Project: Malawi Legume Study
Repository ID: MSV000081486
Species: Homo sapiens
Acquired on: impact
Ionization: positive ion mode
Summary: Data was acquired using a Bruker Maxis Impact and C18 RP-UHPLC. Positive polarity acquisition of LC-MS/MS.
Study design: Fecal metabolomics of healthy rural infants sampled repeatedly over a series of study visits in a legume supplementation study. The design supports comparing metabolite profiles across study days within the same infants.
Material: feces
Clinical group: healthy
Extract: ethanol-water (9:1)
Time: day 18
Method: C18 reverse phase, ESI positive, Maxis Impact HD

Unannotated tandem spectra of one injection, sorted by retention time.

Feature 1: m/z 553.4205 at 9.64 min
80.9476[9]
87.0465[10]
100.1066[6]
121.1014[5]
181.1512[5]
193.0731[6]
251.9593[5]
253.1178[6]
266.2808[5]
273.1823[34]
274.1877[6]
275.0623[5]
296.3404[6]
325.2103[27]
326.2146[6]
407.3556[7]
409.8804[5]
517.3490[6]
520.5256[7]
538.4580[7]
538.5262[30]
547.7443[5]
550.3459[7]
550.6321[100]
550.8625[7]
551.3076[7]
551.6309[56]
553.4179[63]

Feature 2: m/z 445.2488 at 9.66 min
100.0918[9]
141.1062[9]
147.0027[5]
150.8215[7]
158.9636[6]
184.8884[15]
213.9840[6]
215.1299[8]
221.1173[6]
226.9492[6]
251.9850[6]
253.9157[6]
255.0954[6]
259.0316[12]
291.1603[5]
294.8568[6]
302.1442[7]
308.0181[7]
315.0948[8]
333.1093[10]
337.1002[9]
343.1656[8]
345.1747[6]
389.1651[12]
402.9824[7]
443.0248[7]
443.2214[14]
443.3347[100]

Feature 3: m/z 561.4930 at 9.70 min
97.1006[18]
109.1026[12]
119.0902[10]
123.1137[7]
125.0991[9]
125.1401[11]
135.1149[10]
165.1260[8]
177.1626[7]
195.9788[7]
199.1722[7]
225.1883[12]
226.9507[8]
245.2296[20]
263.2069[10]
263.2380[44]
264.2428[15]
264.2733[12]
279.2308[8]
281.2489[28]
306.2768[9]
515.3200[15]
543.4789[8]
558.4709[11]
559.2897[7]
559.3776[84]
559.5172[100]
559.8715[14]

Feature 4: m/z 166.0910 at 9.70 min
84.0437[3]
84.0661[2]
107.0612[1]
120.0539[3]
121.9713[2]
123.0895[2]
124.0865[100]
125.0701[14]
125.0884[11]
126.0738[2]
138.1166[2]
144.9657[1]
148.0874[11]
149.0612[2]
149.0908[2]
150.0704[2]
150.0851[2]

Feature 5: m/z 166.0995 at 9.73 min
81.0405[2]
82.0245[2]
83.0603[1]
85.0462[1]
107.0618[2]
111.9716[2]
120.0787[1]
122.0891[1]
123.0915[1]
124.0868[100]
125.0813[10]
147.0963[1]
147.9393[1]
148.0674[2]
148.0868[11]
149.0730[3]
150.0676[4]
166.0976[82]

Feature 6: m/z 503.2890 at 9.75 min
151.0729[4]
175.0435[5]
181.0720[4]
184.8901[4]
190.0738[4]
204.1249[4]
221.1246[4]
254.1010[4]
259.0615[5]
264.2691[17]
265.2699[7]
266.2476[5]
303.9599[5]
323.1213[9]
341.1933[4]
349.2007[5]
367.2795[4]
399.2228[4]
399.2546[5]
404.9949[6]
457.2790[18]
458.2737[4]
460.3202[6]
487.4815[4]
501.2988[8]
501.3408[7]
501.3749[16]
503.2818[100]

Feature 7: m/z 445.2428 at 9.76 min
90.9765[3]
95.0840[3]
125.0826[4]
152.9658[3]
153.0653[3]
159.0240[5]
178.0951[3]
179.0701[7]
183.0664[3]
197.0766[4]
227.1646[4]
231.1371[3]
255.9923[4]
259.0341[3]
263.1777[3]
301.1553[3]
314.1292[3]
315.1021[6]
336.3499[3]
369.1955[3]
389.1732[6]
390.1737[3]
399.2270[5]
404.1989[3]
443.2269[6]
443.2697[8]
443.3372[44]
445.2383[100]

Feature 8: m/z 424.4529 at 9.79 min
85.1059[18]
90.9694[21]
100.1075[9]
101.0719[14]
132.9842[10]
148.0103[10]
164.0683[9]
172.1720[13]
184.8866[9]
186.9996[13]
190.9057[11]
237.1131[15]
270.0708[16]
280.9960[10]
294.9755[13]
295.0455[9]
307.2283[10]
310.2084[11]
325.1215[10]
365.2159[9]
367.1883[15]
379.2934[16]
381.2580[10]
383.1849[10]
386.1511[9]
406.3506[10]
409.2146[12]
424.4487[100]

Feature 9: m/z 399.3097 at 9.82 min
103.0124[4]
107.0476[4]
121.0599[5]
121.0818[3]
123.0393[4]
137.0450[3]
137.0615[3]
147.0159[4]
175.1380[4]
190.9436[4]
199.0651[4]
210.0855[6]
221.1000[3]
235.0210[3]
251.1187[4]
264.9002[3]
271.1101[6]
299.1651[3]
331.0006[3]
331.1159[3]
335.2320[3]
339.1439[4]
355.1880[4]
397.1463[5]
397.2081[7]
397.2573[6]
397.3648[5]
399.3076[100]

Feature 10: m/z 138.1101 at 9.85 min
95.0604[41]
98.0607[62]
114.0482[100]

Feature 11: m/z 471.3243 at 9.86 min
83.0605[4]
101.0734[5]
105.0073[5]
123.0769[4]
147.0151[6]
170.0273[6]
184.8892[4]
189.1624[5]
193.0810[9]
198.0262[6]
251.1218[7]
253.0092[5]
258.2085[5]
258.9984[4]
265.1422[5]
268.9595[7]
270.9856[7]
279.1184[4]
281.9344[4]
295.8958[12]
303.1354[5]
337.1139[9]
343.1340[5]
344.2134[4]
422.8222[5]
427.3199[7]
469.2608[12]
471.3305[100]

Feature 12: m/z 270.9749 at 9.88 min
102.0667[18]
125.0720[18]
135.0048[17]
148.0891[62]
159.1150[16]
163.0971[14]
171.0779[21]
179.1235[25]
189.0780[17]
191.1097[12]
205.0453[14]
212.1334[15]
215.1123[21]
230.1373[100]
231.1411[29]
269.2882[19]

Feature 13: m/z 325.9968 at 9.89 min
90.9770[100]
102.0785[7]
104.0073[18]
105.0050[7]
137.0930[5]
155.0667[4]
158.9623[33]
172.9945[6]
177.1285[5]
179.0615[5]
181.0858[10]
183.0635[7]
184.0927[5]
189.0493[10]
189.9863[5]
190.9001[4]
191.0343[10]
191.9103[6]
191.9893[4]
195.0729[4]
213.9845[7]
228.1052[4]
270.2770[6]
284.3277[8]
293.2094[4]
306.1193[6]
324.1572[9]
324.2760[5]

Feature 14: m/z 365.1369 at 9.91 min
82.9447[2]
90.9769[11]
91.9813[1]
123.0454[3]
124.0450[2]
153.0519[1]
158.9647[7]
162.9858[1]
177.0549[2]
177.1125[1]
184.8888[2]
191.0157[1]
213.1106[2]
226.9506[5]
229.0077[2]
235.9621[2]
243.1037[1]
251.1260[2]
253.9261[2]
254.0962[2]
295.9008[2]
308.1540[2]
322.9459[1]
327.0139[1]
347.1386[2]
363.1450[2]
363.1776[3]
365.1351[100]

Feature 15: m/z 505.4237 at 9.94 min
87.9760[4]
90.9754[4]
103.0730[4]
104.0089[4]
133.9844[6]
162.9944[5]
183.0589[5]
195.9728[5]
207.1018[5]
220.9528[5]
226.9495[4]
233.0281[5]
235.9634[4]
252.8724[5]
282.2818[5]
291.1115[4]
295.8943[5]
301.0196[7]
317.2003[6]
361.2633[5]
389.2120[5]
416.0724[9]
445.3137[4]
449.2875[4]
457.2740[15]
503.2850[100]
503.3641[10]
505.4214[42]

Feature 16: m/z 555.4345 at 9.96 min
87.0452[4]
145.0840[6]
148.0068[4]
158.9637[5]
170.0295[5]
273.1823[7]
278.2843[4]
294.1457[5]
299.1966[6]
301.2104[4]
324.1136[5]
327.1780[4]
327.2295[25]
328.2324[7]
352.8897[4]
362.9240[4]
369.6603[4]
408.2300[4]
430.0813[5]
510.8560[4]
534.5305[5]
535.5300[4]
551.6370[4]
552.6409[5]
553.2608[11]
553.3448[15]
553.8486[18]
555.4359[100]

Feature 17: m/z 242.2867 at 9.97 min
85.1014[6]
90.9777[11]
97.0754[7]
107.9411[6]
107.9670[10]
135.0562[7]
150.0610[6]
173.9089[6]
174.0038[8]
188.1201[7]
195.9662[6]
204.0935[8]
213.9818[7]
216.1561[6]
225.1233[5]
225.1443[6]
242.2829[100]

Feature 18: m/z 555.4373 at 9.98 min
90.9746[6]
126.1306[3]
133.0894[5]
135.0743[3]
191.0189[3]
235.1342[5]
261.8036[3]
273.1799[26]
274.1834[5]
278.1936[3]
278.2820[5]
299.1867[3]
300.1972[5]
301.2112[3]
327.2268[29]
328.2146[5]
349.0967[3]
351.1741[3]
351.9618[3]
386.1165[3]
502.5675[3]
534.5002[3]
535.5322[4]
552.6407[5]
553.2978[5]
553.3525[24]
553.8481[11]
555.4372[100]

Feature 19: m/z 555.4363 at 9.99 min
101.0440[1]
124.0942[2]
158.9634[1]
203.1302[3]
267.1285[1]
273.1788[19]
274.1877[2]
278.2803[2]
299.1987[5]
301.2182[3]
327.2260[31]
328.1796[2]
328.2309[5]
346.9709[2]
378.9537[1]
380.8261[1]
477.7990[1]
539.9644[1]
547.7903[1]
551.6426[2]
552.2787[2]
552.3272[1]
552.6349[3]
553.2515[2]
553.3409[10]
553.4225[1]
553.8484[2]
555.4364[100]

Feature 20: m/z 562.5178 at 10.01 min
101.0676[2]
114.1242[2]
161.1310[2]
221.1501[2]
237.1060[3]
251.1077[2]
264.2215[2]
277.2096[2]
281.2906[2]
282.2527[3]
282.2814[3]
311.2704[2]
339.9546[2]
412.7901[2]
429.4058[2]
441.2382[2]
515.3210[5]
536.9150[2]
558.6131[2]
559.2536[2]
559.3041[2]
559.3781[28]
559.4706[61]
560.3382[4]
560.3864[15]
560.4714[42]
560.5228[8]
562.5151[100]

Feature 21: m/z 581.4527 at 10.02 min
99.0813[2]
101.0719[2]
199.1752[1]
200.1229[2]
223.1249[1]
263.2340[1]
263.9618[2]
299.1965[29]
300.1651[1]
300.2005[6]
311.1935[2]
313.1597[2]
319.2070[1]
327.2267[32]
328.2285[12]
329.2336[1]
337.1015[3]
399.9574[2]
419.1715[1]
447.1784[2]
517.1659[1]
559.3581[2]
564.5212[1]
572.3726[1]
578.6346[1]
579.3436[2]
579.7834[2]
581.4525[100]

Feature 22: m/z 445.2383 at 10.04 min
83.0120[5]
100.1138[4]
101.0704[7]
102.1095[9]
123.0429[8]
138.0635[5]
147.0110[5]
151.0139[6]
160.9721[5]
179.0664[4]
203.0519[5]
206.8896[4]
209.0776[5]
219.0596[6]
226.1484[5]
226.9532[6]
253.9310[5]
259.0345[4]
263.9597[7]
277.0503[7]
312.9931[4]
331.1817[5]
357.1876[7]
389.1649[13]
399.2417[9]
443.2298[20]
443.3303[35]
445.2379[100]

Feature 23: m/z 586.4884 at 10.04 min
93.0327[5]
125.9899[5]
139.1497[5]
170.0307[5]
195.9696[4]
206.1376[4]
266.2547[4]
299.2007[4]
303.2321[10]
304.2434[5]
305.2280[4]
329.2352[4]
337.1093[5]
348.1329[4]
368.9516[4]
459.1060[4]
506.5093[5]
522.8858[4]
544.4138[4]
545.1057[4]
582.3728[5]
582.8760[6]
583.3851[12]
583.4570[14]
584.3785[12]
584.4329[4]
584.5046[12]
586.4883[100]

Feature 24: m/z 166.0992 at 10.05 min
83.0637[2]
84.0457[8]
85.0769[1]
107.0591[2]
108.0558[1]
109.0787[1]
121.0776[1]
123.0553[1]
123.0875[2]
124.0866[91]
125.0557[3]
125.0873[7]
148.0861[6]
149.0978[1]
151.0152[1]
166.0970[100]

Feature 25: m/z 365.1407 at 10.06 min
90.9764[5]
109.1001[2]
137.0560[1]
147.1203[1]
158.9630[1]
161.0095[1]
176.9695[2]
193.0555[2]
196.0844[1]
208.0194[1]
243.0940[2]
265.1396[1]
295.1537[1]
297.1199[2]
298.0847[3]
303.2373[1]
305.1282[2]
305.2438[1]
317.1313[1]
322.0150[3]
324.1501[1]
363.2398[4]
365.1355[100]

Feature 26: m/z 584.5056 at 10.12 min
85.0958[9]
158.9660[11]
163.0716[9]
193.0805[13]
235.9643[10]
278.0442[9]
281.9759[11]
301.2092[25]
303.2185[15]
305.2434[10]
319.2160[9]
325.2078[47]
326.1207[10]
327.2226[10]
327.2509[12]
352.9010[9]
368.9602[9]
467.9232[19]
478.9417[10]
495.9617[11]
560.7029[10]
581.3322[17]
581.4495[100]
582.3642[80]
582.4536[59]
582.5565[10]
582.8691[51]
584.4995[97]

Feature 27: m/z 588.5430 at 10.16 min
81.0693[3]
96.0941[3]
97.1038[2]
107.9679[2]
123.1151[3]
181.9893[2]
241.2159[2]
303.2245[5]
306.2804[8]
307.2661[9]
308.2981[10]
309.2941[2]
310.2835[2]
324.3078[4]
329.1516[2]
337.1684[2]
341.1638[2]
400.8284[2]
415.0009[2]
439.1186[2]
544.3591[2]
585.2811[2]
585.3795[2]
585.4006[3]
585.4858[100]
585.9937[2]
586.4884[46]
588.5398[10]

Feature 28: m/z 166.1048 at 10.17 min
81.0409[3]
84.0433[7]
93.0729[2]
107.0602[4]
122.0723[2]
123.0822[2]
124.0867[100]
125.0728[8]
137.1081[2]
148.0860[9]
149.0805[7]
158.9738[2]

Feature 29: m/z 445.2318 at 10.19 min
87.0543[3]
97.0644[3]
101.0732[3]
125.0189[3]
172.9791[5]
179.0662[5]
195.0952[3]
225.1255[3]
235.1438[4]
242.9044[3]
251.1665[3]
255.1245[4]
264.1156[3]
267.1016[4]
293.2142[5]
304.0255[3]
333.9410[3]
355.1902[4]
378.9731[3]
387.2072[3]
389.1761[6]
399.2397[6]
404.9649[3]
431.1500[3]
443.1641[3]
443.2241[14]
443.3323[42]
445.2350[100]

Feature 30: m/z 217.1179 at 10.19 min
80.9480[100]
82.9440[45]
87.9722[35]
122.0822[25]
149.1152[20]
173.9893[21]
189.1140[21]

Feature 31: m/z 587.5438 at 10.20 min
97.0725[2]
101.0749[2]
120.9879[2]
139.1162[2]
158.9630[4]
163.1504[2]
179.1814[2]
227.0141[2]
244.9378[2]
265.1019[2]
288.1221[2]
291.1900[2]
294.9160[2]
303.1729[2]
303.2304[4]
305.2526[4]
306.2772[6]
307.2830[4]
309.2827[2]
353.0638[2]
493.9552[2]
548.7268[2]
554.3671[2]
572.4726[3]
583.8196[2]
584.3395[2]
584.8831[2]
585.4849[100]

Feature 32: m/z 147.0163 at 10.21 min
104.9563[1]
105.9530[1]
121.9667[3]
122.9696[4]
123.9356[2]
123.9640[100]
124.9668[5]
130.0219[3]
133.9576[8]

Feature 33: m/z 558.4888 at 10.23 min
87.0473[22]
115.1091[11]
122.0664[11]
157.1205[11]
203.1261[20]
203.1801[12]
221.1543[11]
226.9617[16]
245.0454[13]
263.2415[18]
281.1917[13]
303.2289[16]
317.8843[13]
325.9893[14]
359.1962[19]
409.2233[12]
422.9621[13]
424.8150[12]
495.4195[17]
512.4978[13]
515.3171[22]
540.4824[27]
541.4832[19]
543.5749[15]
555.2794[16]
555.8860[13]
556.3619[18]
558.4826[100]

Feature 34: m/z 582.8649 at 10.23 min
109.0628[13]
138.0607[12]
139.1168[13]
181.0842[17]
193.0496[14]
195.9732[23]
197.1862[13]
221.1891[12]
229.1419[21]
245.2209[29]
263.9556[23]
281.2515[13]
283.2590[16]
296.8305[13]
301.2089[35]
325.2149[31]
327.2482[16]
331.9429[19]
383.2287[12]
408.1604[13]
454.2616[13]
515.0042[16]
535.1250[13]
577.3804[19]
580.3929[30]
581.2672[22]
581.3423[35]
582.8674[100]

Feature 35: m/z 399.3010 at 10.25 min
135.0853[60]
155.0438[79]
158.9640[43]
208.9806[43]
209.0760[91]
214.9815[45]
225.0726[60]
225.1147[48]
231.0657[57]
231.1381[50]
233.0213[55]
239.0453[45]
245.0128[60]
263.0243[57]
286.1116[45]
289.0974[48]
292.1226[69]
323.1434[57]
329.1422[60]
329.1720[60]
333.1602[48]
353.2375[74]
355.2158[62]
395.0650[57]
397.1765[83]
397.2079[45]
397.2653[64]
397.2995[100]

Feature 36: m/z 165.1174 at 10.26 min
81.0427[4]
83.0580[7]
107.0579[8]
109.0757[3]
110.0839[3]
121.0885[3]
123.0647[2]
123.0785[2]
124.0863[100]
125.0729[17]
126.0646[3]
139.0882[2]
148.0629[4]
148.0898[7]
149.0685[4]

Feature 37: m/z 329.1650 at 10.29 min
90.9762[100]
91.0514[46]
124.0843[33]
137.0449[71]
148.0094[51]
158.9635[73]
162.0120[35]
165.0508[41]
189.1077[33]
193.1069[41]
197.0771[38]
203.0509[46]
207.1189[59]
230.1446[56]
239.2358[38]
240.2655[37]
241.3045[35]
253.0892[51]
253.8680[46]
255.1257[100]
283.1517[38]
295.1420[33]
309.9968[52]
312.3346[41]
327.1006[38]
327.1644[91]
327.2317[98]
327.3794[70]

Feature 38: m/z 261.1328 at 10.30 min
90.9751[9]
104.0102[5]
115.0538[5]
123.0955[4]
125.9993[3]
126.0239[4]
148.0123[3]
158.9665[7]
180.0739[3]
203.1433[4]
215.0492[3]
219.1554[5]
234.1672[3]
245.1535[4]
261.1298[100]

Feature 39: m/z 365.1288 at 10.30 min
90.9754[100]
123.0394[14]
158.9671[62]
163.0027[14]
181.0787[14]
184.8860[12]
195.1195[12]
208.0766[15]
226.9526[63]
227.9574[15]
230.0902[15]
233.0684[12]
243.0490[18]
243.0980[27]
251.1235[11]
263.1145[12]
278.1750[15]
290.0433[14]
295.1062[18]
295.9392[18]
308.2058[25]
320.8706[17]
361.3545[17]
363.1370[9]
363.1785[30]
363.2103[23]

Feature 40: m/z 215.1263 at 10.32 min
80.9474[60]
90.9761[20]
99.0794[18]
126.8346[21]
137.0824[14]
148.9341[14]
215.1258[100]

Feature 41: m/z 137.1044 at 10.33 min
95.0590[4]
97.0765[6]
137.1064[100]

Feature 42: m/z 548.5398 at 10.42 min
82.0675[18]
100.1153[18]
101.0688[17]
107.9628[17]
125.0147[19]
141.0850[17]
170.9598[23]
225.1114[17]
264.2704[100]
265.2679[28]
266.2781[40]
298.3504[62]
331.9356[29]
337.1080[34]
338.1759[22]
362.9886[17]
365.1880[27]
367.9477[21]
369.1984[19]
384.1574[17]
432.9621[21]
510.3236[18]
544.1324[17]
545.3510[23]
545.4528[74]
546.3837[41]
546.4650[24]
548.5346[96]

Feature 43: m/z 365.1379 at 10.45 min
90.9762[5]
91.0635[1]
123.0392[2]
123.0789[1]
136.1111[2]
137.0581[2]
158.9627[10]
176.1142[2]
191.0730[2]
195.0980[1]
203.8887[2]
216.8622[1]
223.0996[1]
226.1633[2]
226.9486[18]
229.9998[2]
230.9852[1]
236.0040[7]
277.1410[2]
291.1240[1]
298.9980[2]
303.1268[1]
318.9534[1]
320.9972[1]
347.1839[2]
362.0249[1]
363.1768[3]
365.1353[100]

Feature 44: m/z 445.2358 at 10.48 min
90.9790[6]
123.0125[3]
148.9801[4]
158.9645[5]
170.0272[4]
178.0876[4]
197.0788[7]
210.1284[4]
213.9770[6]
218.1603[5]
226.9510[4]
234.0276[3]
242.0682[4]
253.1063[4]
255.0051[4]
284.2625[4]
313.1532[4]
315.0988[4]
329.1535[4]
331.9503[4]
333.1204[4]
335.2394[4]
379.2152[5]
389.1713[23]
399.2381[11]
443.2421[19]
443.3306[29]
445.2357[100]

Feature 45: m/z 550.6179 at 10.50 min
101.0783[52]
123.0398[50]
124.0829[47]
148.0135[43]
151.0127[40]
197.0811[40]
212.0419[60]
264.2635[58]
265.1453[62]
284.2849[48]
296.3344[47]
328.8169[100]
345.2368[52]
357.9619[50]
365.1933[45]
381.0115[42]
400.2722[53]
416.9883[42]
419.9922[72]
465.1188[63]
479.9568[57]
481.4126[62]
504.9667[43]
507.1317[53]
547.3054[83]
547.5084[48]
548.0196[42]
549.0843[53]
